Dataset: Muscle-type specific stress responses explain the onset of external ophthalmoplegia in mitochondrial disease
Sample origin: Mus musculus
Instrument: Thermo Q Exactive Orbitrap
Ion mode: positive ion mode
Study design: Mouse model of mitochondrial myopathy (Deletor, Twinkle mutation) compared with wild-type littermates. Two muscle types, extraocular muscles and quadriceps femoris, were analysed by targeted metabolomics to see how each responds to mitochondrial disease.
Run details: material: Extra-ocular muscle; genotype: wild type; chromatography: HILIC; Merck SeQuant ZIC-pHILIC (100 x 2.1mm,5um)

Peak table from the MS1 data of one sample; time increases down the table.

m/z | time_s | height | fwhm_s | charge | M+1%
176.939 | 837 | 8.4e4 | 33 | - | -
234.865 | 838 | 1.8e5 | 39 | - | -
64.016 | 839 | 7.6e5 | 8 | - | -
118.091 | 839 | 1.4e5 | 320 | - | -
153.958 | 839 | 1.4e5 | 78 | - | -
162.899 | 843 | 1.8e6 | 13 | - | -
61.040 | 843 | 4.7e5 | 39 | - | -
236.149 | 845 | 1.1e5 | 24 | - | -
114.066 | 846 | 2.0e6 | 39 | - | -
104.071 | 846 | 1.1e6 | 11 | - | -
176.868 | 849 | 2.9e5 | 12 | - | -
126.103 | 850 | 1.3e6 | 25 | 1 | 9
153.139 | 850 | 8.5e4 | 29 | - | -
58.065 | 851 | 2.0e5 | 22 | - | -
109.076 | 851 | 1.0e5 | 30 | - | -
118.082 | 853 | 1.1e5 | 18 | - | -
58.065 | 862 | 1.8e5 | 11 | - | -
104.071 | 869 | 1.4e6 | 61 | - | -
90.055 | 869 | 5.5e5 | 77 | - | -
64.016 | 869 | 5.3e5 | 11 | - | -
90.091 | 869 | 5.2e5 | 32 | 1 | 5
61.040 | 869 | 5.2e5 | 24 | - | -
118.082 | 871 | 1.1e5 | 30 | - | -
144.927 | 882 | 3.7e5 | 18 | - | -
298.187 | 883 | 8.6e4 | 21 | - | -
347.229 | 887 | 1.0e5 | 22 | - | -
59.061 | 889 | 1.5e6 | 35 | - | -
189.160 | 889 | 1.1e6 | 14 | 1 | 10
78.956 | 889 | 8.1e5 | 17 | - | -
136.022 | 889 | 4.3e5 | 13 | - | -
87.092 | 889 | 1.0e5 | 43 | - | -
104.107 | 893 | 9.3e5 | 6 | - | -
191.139 | 894 | 1.5e5 | 16 | - | -
133.097 | 900 | 5.1e5 | 18 | 1 | 7
218.150 | 900 | 2.3e5 | 15 | 1 | 14
58.065 | 900 | 2.1e5 | 33 | - | -
357.249 | 907 | 3.8e5 | 20 | 1 | 20
179.128 | 910 | 7.9e5 | 5 | 2 | 17
316.815 | 910 | 9.3e4 | 40 | - | -
83.060 | 912 | 1.7e6 | 20 | - | -
59.061 | 914 | 1.5e6 | 5 | - | -
58.065 | 914 | 6.2e5 | 9 | - | -
104.103 | 915 | 5.3e5 | 7 | - | -
136.022 | 915 | 4.4e5 | 37 | - | -
148.097 | 915 | 4.1e5 | 103 | - | -
139.123 | 915 | 3.7e5 | 372 | 1 | 11
157.097 | 915 | 3.1e5 | 21 | - | -
250.843 | 915 | 2.3e5 | 51 | - | -
234.834 | 915 | 1.6e5 | 38 | - | -
118.082 | 915 | 1.4e5 | 24 | - | -
218.892 | 915 | 1.2e5 | 57 | - | -
104.101 | 916 | 1.8e5 | 24 | - | -
104.116 | 918 | 1.0e5 | 25 | - | -
82.053 | 919 | 4.0e5 | 72 | - | -
59.061 | 920 | 1.4e6 | 5 | - | -
58.065 | 920 | 7.9e5 | 14 | - | -
151.097 | 920 | 2.3e5 | 261 | - | -
104.136 | 920 | 1.5e5 | 5 | - | -
325.160 | 920 | 9.5e4 | 17 | - | -
114.066 | 921 | 2.0e6 | 64 | - | -
88.076 | 921 | 7.7e5 | 94 | - | -
105.104 | 921 | 3.0e5 | 24 | - | -
234.865 | 921 | 1.2e5 | 45 | - | -
332.789 | 921 | 9.9e4 | 38 | - | -
59.073 | 922 | 2.2e5 | 30 | - | -
61.040 | 923 | 5.0e5 | 58 | - | -
118.082 | 925 | 1.3e5 | 24 | - | -
59.061 | 926 | 1.4e6 | 100 | - | -
104.103 | 926 | 7.1e5 | 15 | - | -
60.081 | 926 | 6.9e5 | 25 | 1 | 5
144.102 | 926 | 1.3e5 | 24 | - | -
62.060 | 927 | 1.2e6 | 14 | - | -
104.097 | 928 | 9.9e4 | 13 | - | -
104.118 | 928 | 8.9e4 | 14 | - | -
104.111 | 929 | 3.9e5 | 7 | - | -
105.113 | 929 | 1.2e5 | 11 | - | -
234.870 | 929 | 1.0e5 | 59 | - | -
161.128 | 931 | 9.5e5 | 20 | - | -
104.111 | 931 | 3.6e5 | 18 | - | -
199.084 | 931 | 8.9e4 | 17 | - | -
58.065 | 933 | 6.6e5 | 18 | 1 | 5
88.076 | 933 | 6.5e5 | 107 | - | -
69.045 | 933 | 3.6e5 | 101 | - | -
104.134 | 935 | 8.4e4 | 28 | - | -
189.135 | 936 | 8.0e5 | 18 | 1 | 9
75.100 | 938 | 6.5e5 | 75 | - | -
61.040 | 941 | 4.3e5 | 12 | - | -
118.082 | 941 | 1.2e5 | 17 | - | -
139.018 | 942 | 1.3e6 | 99 | - | -
62.060 | 942 | 5.7e5 | 15 | - | -
180.105 | 942 | 2.3e5 | 20 | - | -
118.083 | 946 | 1.2e5 | 6 | - | -
83.060 | 947 | 1.4e6 | 96 | - | -
76.076 | 947 | 5.4e5 | 25 | 1 | 4
103.087 | 948 | 9.2e4 | 24 | - | -
114.066 | 951 | 1.6e6 | 18 | - | -
118.083 | 951 | 8.7e4 | 8 | - | -
58.065 | 952 | 2.4e5 | 11 | - | -
265.112 | 954 | 8.6e4 | 36 | - | -
118.082 | 960 | 1.2e5 | 36 | - | -
232.166 | 961 | 2.4e5 | 17 | - | -
112.087 | 964 | 6.5e5 | 11 | - | -
218.150 | 964 | 2.1e5 | 18 | - | -
200.139 | 964 | 1.1e5 | 20 | - | -
132.077 | 965 | 9.5e5 | 5 | - | -
58.065 | 967 | 2.4e5 | 5 | - | -
61.040 | 969 | 4.7e5 | 47 | - | -
136.022 | 969 | 4.2e5 | 12 | - | -
358.200 | 969 | 3.0e5 | 12 | 1 | 16
129.102 | 969 | 1.5e5 | 17 | - | -
84.081 | 971 | 5.1e5 | 17 | - | -
58.065 | 971 | 2.2e5 | 12 | - | -
118.083 | 971 | 1.6e5 | 5 | - | -
251.135 | 971 | 1.2e5 | 17 | - | -
191.103 | 972 | 1.0e6 | 14 | 1 | 9
148.116 | 972 | 6.9e5 | 15 | - | -
185.069 | 972 | 5.5e5 | 14 | 1 | 7
169.095 | 972 | 3.4e5 | 15 | - | -
257.153 | 972 | 2.4e5 | 315 | 1 | 12
226.086 | 972 | 1.7e5 | 18 | - | -
267.113 | 972 | 1.6e5 | 19 | - | -
128.071 | 972 | 1.5e5 | 29 | - | -
210.109 | 972 | 1.4e5 | 14 | - | -
212.103 | 972 | 1.1e5 | 37 | - | -
212.084 | 972 | 1.0e5 | 30 | - | -
207.051 | 972 | 1.0e5 | 18 | - | -
123.594 | 972 | 8.5e4 | 11 | - | -
225.048 | 972 | 8.2e4 | 18 | - | -
136.022 | 975 | 4.1e5 | 6 | - | -
114.066 | 978 | 1.7e6 | 42 | - | -
139.018 | 978 | 1.4e6 | 15 | - | -
69.045 | 978 | 3.5e5 | 39 | - | -
136.022 | 982 | 4.3e5 | 5 | - | -
95.060 | 983 | 2.0e5 | 12 | - | -
118.083 | 983 | 1.3e5 | 12 | - | -
119.090 | 984 | 6.4e5 | 7 | - | -
136.022 | 986 | 4.2e5 | 7 | - | -
148.097 | 989 | 3.4e5 | 8 | - | -
164.128 | 991 | 1.3e5 | 26 | - | -
233.924 | 991 | 8.2e4 | 42 | - | -
184.090 | 997 | 1.6e5 | 27 | - | -
61.040 | 998 | 5.3e5 | 6 | - | -
90.055 | 998 | 4.5e5 | 196 | - | -
61.040 | 1004 | 5.4e5 | 7 | - | -
95.060 | 1004 | 4.3e5 | 70 | - | -
136.022 | 1006 | 4.6e5 | 15 | - | -
113.084 | 1006 | 9.6e4 | 64 | - | -
58.065 | 1007 | 1.9e5 | 8 | - | -
175.111 | 1008 | 1.4e5 | 11 | - | -
175.108 | 1009 | 8.4e4 | 8 | - | -
213.075 | 1010 | 1.6e5 | 19 | - | -
219.109 | 1011 | 8.3e5 | 18 | 1 | 10
70.065 | 1011 | 2.0e5 | 23 | - | -
238.115 | 1011 | 1.9e5 | 20 | - | -
130.098 | 1013 | 2.3e5 | 19 | - | -
254.092 | 1013 | 2.2e5 | 19 | 1 | 12
127.098 | 1013 | 1.5e5 | 15 | - | -
61.040 | 1014 | 5.5e5 | 17 | - | -
69.045 | 1014 | 3.4e5 | 18 | - | -
139.018 | 1015 | 1.6e6 | 36 | - | -
158.092 | 1015 | 7.0e5 | 17 | 1 | 8
164.067 | 1015 | 5.9e5 | 373 | - | -
113.090 | 1015 | 4.5e5 | 69 | - | -
176.116 | 1015 | 3.8e5 | 20 | - | -
197.101 | 1015 | 2.2e5 | 18 | - | -
122.076 | 1015 | 1.3e5 | 13 | - | -
118.082 | 1016 | 1.1e5 | 25 | - | -
112.084 | 1017 | 1.6e5 | 6 | - | -
58.065 | 1021 | 2.0e5 | 27 | - | -
132.077 | 1022 | 2.0e6 | 5 | - | -
104.071 | 1022 | 1.3e6 | 12 | - | -
139.018 | 1023 | 1.6e6 | 15 | - | -
123.040 | 1023 | 1.3e6 | 137 | 1 | 14
59.061 | 1023 | 1.3e6 | 26 | - | -
97.991 | 1023 | 7.8e5 | 27 | - | -
148.097 | 1023 | 3.4e5 | 34 | - | -
143.040 | 1023 | 3.1e5 | 62 | - | -
260.172 | 1023 | 2.3e5 | 18 | - | -
130.590 | 1023 | 1.2e5 | 5 | - | -
166.064 | 1023 | 9.9e4 | 358 | - | -
138.027 | 1023 | 9.1e4 | 5 | - | -
165.068 | 1023 | 8.1e4 | 179 | - | -
61.040 | 1026 | 4.8e5 | 5 | - | -
136.022 | 1029 | 4.3e5 | 11 | - | -
118.082 | 1032 | 1.3e5 | 54 | - | -
104.071 | 1034 | 1.2e6 | 10 | - | -
104.071 | 1048 | 1.3e6 | 13 | - | -
74.098 | 1048 | 2.5e5 | 6 | - | -
59.061 | 1049 | 1.1e6 | 12 | - | -
58.065 | 1049 | 1.6e5 | 5 | - | -
189.135 | 1049 | 1.0e5 | 21 | - | -
132.077 | 1053 | 2.8e5 | 5 | - | -
58.065 | 1058 | 1.7e5 | 11 | - | -
139.018 | 1063 | 1.4e6 | 10 | - | -
136.022 | 1065 | 4.7e5 | 33 | - | -
118.082 | 1066 | 9.2e4 | 19 | - | -
58.065 | 1070 | 1.7e5 | 14 | - | -
132.077 | 1072 | 2.5e5 | 8 | - | -
139.123 | 1082 | 3.4e5 | 18 | - | -
83.060 | 1086 | 7.1e5 | 11 | - | -
58.065 | 1086 | 1.8e5 | 12 | - | -
118.082 | 1086 | 1.3e5 | 19 | - | -
136.022 | 1088 | 6.4e5 | 20 | 1 | 9
260.011 | 1089 | 1.0e5 | 173 | - | -
83.060 | 1092 | 6.3e5 | 5 | - | -
82.014 | 1094 | 1.6e5 | 294 | - | -
104.071 | 1096 | 1.5e6 | 129 | - | -
88.076 | 1096 | 8.1e5 | 67 | - | -
72.081 | 1096 | 4.6e5 | 249 | - | -
58.065 | 1096 | 2.1e5 | 19 | - | -
148.097 | 1097 | 3.4e5 | 116 | - | -
59.061 | 1100 | 1.3e6 | 131 | - | -
123.040 | 1100 | 1.2e6 | 197 | - | -
218.984 | 1100 | 4.7e5 | 272 | - | -
162.112 | 1100 | 4.3e5 | 5 | - | -
203.007 | 1100 | 4.1e5 | 174 | - | -
204.123 | 1100 | 2.9e5 | 5 | - | -
147.076 | 1100 | 2.7e5 | 5 | - | -
137.081 | 1100 | 1.5e5 | 205 | - | -
255.097 | 1100 | 1.4e5 | 43 | - | -
212.084 | 1100 | 1.0e5 | 154 | - | -
130.050 | 1100 | 8.2e4 | 5 | - | -
114.066 | 1101 | 1.7e6 | 43 | - | -
83.060 | 1101 | 6.7e5 | 19 | - | -
150.113 | 1101 | 3.3e5 | 236 | - | -
69.045 | 1101 | 3.1e5 | 61 | - | -
137.984 | 1101 | 8.1e4 | 297 | - | -
212.106 | 1104 | 9.7e4 | 99 | - | -
61.040 | 1106 | 6.0e5 | 85 | - | -
276.975 | 1106 | 9.8e4 | 217 | - | -
231.116 | 1109 | 1.0e5 | 238 | - | -
58.065 | 1114 | 2.0e5 | 20 | - | -
83.060 | 1115 | 5.4e5 | 8 | - | -
118.083 | 1116 | 1.5e5 | 12 | - | -
136.022 | 1123 | 4.8e5 | 13 | - | -
83.060 | 1125 | 5.5e5 | 14 | - | -
180.044 | 1125 | 1.9e5 | 350 | - | -
58.065 | 1133 | 2.1e5 | 7 | - | -
114.066 | 1134 | 1.5e6 | 31 | - | -
139.123 | 1134 | 3.4e5 | 10 | - | -
118.082 | 1139 | 1.2e5 | 45 | - | -
114.066 | 1142 | 1.4e6 | 52 | - | -
83.060 | 1142 | 5.4e5 | 10 | - | -
58.065 | 1142 | 1.9e5 | 10 | - | -
136.022 | 1145 | 5.0e5 | 18 | - | -
137.071 | 1145 | 3.9e5 | 36 | 1 | 8
83.060 | 1148 | 5.3e5 | 6 | - | -
147.076 | 1150 | 2.7e5 | 5 | - | -
162.113 | 1150 | 1.2e5 | 7 | - | -
118.082 | 1151 | 1.0e5 | 29 | - | -
58.065 | 1153 | 1.6e5 | 13 | - | -
139.018 | 1163 | 1.4e6 | 35 | - | -
83.060 | 1163 | 5.1e5 | 17 | - | -
118.083 | 1163 | 1.2e5 | 12 | - | -
58.065 | 1165 | 1.7e5 | 13 | - | -
136.022 | 1167 | 5.0e5 | 23 | - | -
69.045 | 1171 | 2.7e5 | 31 | - | -
139.123 | 1172 | 3.4e5 | 38 | - | -
118.082 | 1172 | 1.0e5 | 30 | - | -
139.018 | 1175 | 1.5e6 | 18 | - | -
112.087 | 1176 | 9.2e5 | 8 | - | -
83.060 | 1176 | 5.9e5 | 17 | - | -
136.022 | 1176 | 4.8e5 | 6 | - | -
143.154 | 1176 | 8.7e4 | 241 | - | -
60.056 | 1178 | 1.8e5 | 72 | - | -
150.113 | 1181 | 2.9e5 | 105 | - | -
148.097 | 1182 | 3.1e5 | 25 | - | -
118.082 | 1184 | 1.0e5 | 42 | - | -
212.104 | 1184 | 9.6e4 | 32 | - | -
212.085 | 1184 | 9.6e4 | 68 | - | -
104.071 | 1185 | 1.4e6 | 11 | - | -
112.087 | 1185 | 8.9e5 | 10 | - | -
83.060 | 1185 | 4.9e5 | 6 | - | -
139.123 | 1185 | 3.4e5 | 5 | - | -
69.045 | 1185 | 3.0e5 | 37 | - | -
139.018 | 1193 | 1.5e6 | 10 | - | -
114.066 | 1193 | 1.3e6 | 10 | - | -
104.071 | 1193 | 1.3e6 | 10 | - | -
112.087 | 1193 | 7.9e5 | 5 | - | -
139.123 | 1193 | 3.5e5 | 7 | - | -
148.097 | 1194 | 2.8e5 | 6 | 1 | 10
58.065 | 1194 | 1.6e5 | 8 | - | -
112.087 | 1198 | 6.6e5 | 7 | - | -
83.060 | 1198 | 4.4e5 | 20 | - | -
139.123 | 1200 | 3.3e5 | 8 | 1 | 13
132.077 | 1200 | 1.6e5 | 20 | - | -
139.018 | 1204 | 1.3e6 | 11 | - | -
104.071 | 1204 | 1.3e6 | 11 | - | -
59.061 | 1210 | 9.8e5 | 26 | - | -
217.008 | 1210 | 1.4e5 | 200 | - | -
118.091 | 1210 | 1.0e5 | 125 | 1 | 15
132.077 | 1212 | 7.4e5 | 5 | - | -
58.065 | 1213 | 1.7e5 | 15 | - | -
114.066 | 1214 | 1.7e6 | 35 | - | -
104.071 | 1214 | 1.5e6 | 30 | - | -
139.018 | 1214 | 1.5e6 | 30 | - | -
112.087 | 1214 | 7.6e5 | 20 | - | -
83.060 | 1214 | 5.6e5 | 10 | - | -
143.040 | 1214 | 4.8e5 | 228 | - | -
119.040 | 1214 | 3.9e5 | 166 | - | -
148.097 | 1214 | 2.9e5 | 23 | - | -
212.087 | 1215 | 9.4e4 | 42 | - | -
284.197 | 1216 | 4.0e5 | 330 | - | -
139.123 | 1216 | 3.7e5 | 14 | - | -
58.065 | 1216 | 1.7e5 | 5 | - | -
198.001 | 1218 | 1.3e5 | 199 | - | -
136.022 | 1219 | 5.5e5 | 33 | - | -
132.077 | 1220 | 3.5e5 | 5 | - | -
136.022 | 1222 | 5.5e5 | 5 | - | -
83.060 | 1222 | 3.9e5 | 5 | - | -
69.045 | 1222 | 2.7e5 | 29 | - | -
201.030 | 1224 | 9.3e4 | 181 | - | -
74.094 | 1227 | 8.1e4 | 14 | - | -
61.040 | 1233 | 6.4e5 | 143 | - | -
112.087 | 1234 | 5.3e5 | 25 | - | -
83.060 | 1234 | 3.8e5 | 7 | - | -
139.123 | 1234 | 3.4e5 | 18 | - | -
58.065 | 1234 | 1.7e5 | 5 | - | -
102.091 | 1235 | 5.0e5 | 215 | - | -
197.017 | 1240 | 1.3e5 | 185 | - | -
212.085 | 1240 | 1.0e5 | 63 | - | -
139.018 | 1243 | 1.4e6 | 5 | - | -
104.071 | 1243 | 1.3e6 | 5 | - | -
136.022 | 1243 | 5.4e5 | 7 | - | -
132.077 | 1246 | 5.5e5 | 5 | - | -
136.022 | 1246 | 5.0e5 | 12 | - | -
83.060 | 1246 | 4.3e5 | 13 | - | -
141.051 | 1249 | 2.0e5 | 300 | - | -
104.071 | 1250 | 1.4e6 | 48 | - | -
118.090 | 1252 | 9.8e4 | 48 | - | -
69.045 | 1255 | 2.7e5 | 8 | - | -
182.024 | 1255 | 2.6e5 | 328 | 1 | 18
166.046 | 1255 | 2.0e5 | 360 | 1 | 20
212.986 | 1255 | 1.8e5 | 250 | - | -
155.982 | 1255 | 1.6e5 | 30 | - | -
140.997 | 1255 | 1.1e5 | 186 | - | -
247.961 | 1255 | 9.9e4 | 74 | - | -
231.983 | 1255 | 8.5e4 | 49 | - | -
139.018 | 1256 | 1.8e6 | 19 | 1 | 5
123.040 | 1256 | 1.3e6 | 21 | 1 | 5
97.991 | 1256 | 8.7e5 | 228 | - | -
197.008 | 1256 | 3.1e5 | 266 | 1 | 12
171.959 | 1256 | 2.3e5 | 60 | - | -
181.031 | 1256 | 1.2e5 | 255 | - | -
148.097 | 1257 | 2.7e5 | 10 | 1 | 9
118.083 | 1258 | 9.5e4 | 24 | - | -
212.085 | 1262 | 9.4e4 | 30 | - | -
132.077 | 1263 | 8.8e5 | 5 | - | -
114.066 | 1265 | 1.6e6 | 26 | - | -
139.123 | 1265 | 3.8e5 | 33 | - | -
61.040 | 1266 | 5.5e5 | 98 | - | -
304.248 | 1268 | 8.4e4 | 20 | - | -
98.984 | 1269 | 1.5e5 | 7 | - | -
346.032 | 1270 | 1.8e5 | 20 | - | -
331.002 | 1271 | 7.8e5 | 19 | - | -
372.066 | 1271 | 2.8e5 | 19 | 1 | 17
251.000 | 1271 | 2.8e5 | 20 | - | -
288.253 | 1271 | 2.5e5 | 23 | 1 | 17
344.035 | 1271 | 2.2e5 | 20 | - | -
252.997 | 1271 | 2.0e5 | 18 | - | -
332.999 | 1271 | 9.4e4 | 18 | - | -
245.175 | 1271 | 8.9e4 | 17 | - | -
428.276 | 1271 | 8.6e4 | 24 | - | -
313.191 | 1271 | 8.6e4 | 20 | - | -
376.060 | 1271 | 8.3e4 | 17 | - | -
286.958 | 1271 | 8.2e4 | 20 | - | -
163.075 | 1272 | 1.1e5 | 19 | - | -
174.992 | 1272 | 9.7e4 | 20 | - | -
149.023 | 1274 | 5.9e5 | 19 | 1 | 10
115.123 | 1274 | 2.0e5 | 26 | - | -
111.092 | 1274 | 1.3e5 | 26 | - | -
279.159 | 1275 | 4.1e5 | 19 | 1 | 16
69.045 | 1275 | 3.5e5 | 70 | - | -
436.342 | 1275 | 2.0e5 | 14 | - | -
223.096 | 1275 | 1.4e5 | 19 | - | -
416.373 | 1275 | 9.9e4 | 17 | - | -
306.300 | 1275 | 9.4e4 | 18 | - | -
284.961 | 1275 | 8.7e4 | 21 | - | -
332.005 | 1275 | 8.6e4 | 20 | - | -
294.206 | 1275 | 8.0e4 | 17 | - | -
419.315 | 1276 | 5.3e5 | 20 | - | -
391.284 | 1276 | 4.0e5 | 19 | - | -
464.373 | 1276 | 2.2e5 | 16 | 1 | 32
177.055 | 1276 | 1.5e5 | 20 | - | -
516.426 | 1276 | 1.5e5 | 13 | - | -
488.394 | 1276 | 8.0e4 | 13 | - | -
132.077 | 1277 | 2.6e5 | 7 | - | -
544.457 | 1280 | 1.2e5 | 12 | - | -
680.480 | 1280 | 1.1e5 | 12 | 1 | 47
392.288 | 1280 | 9.8e4 | 19 | - | -
144.138 | 1280 | 9.6e4 | 31 | - | -
338.342 | 1281 | 1.0e6 | 18 | 1 | 26
420.319 | 1281 | 1.5e5 | 19 | - | -
327.078 | 1281 | 1.4e5 | 18 | 1 | 21
214.126 | 1281 | 1.2e5 | 17 | - | -
383.399 | 1281 | 1.0e5 | 14 | - | -
114.066 | 1282 | 1.6e6 | 31 | - | -
112.087 | 1282 | 5.7e5 | 80 | - | -
228.232 | 1282 | 2.6e5 | 23 | 1 | 16
113.107 | 1282 | 2.4e5 | 26 | - | -
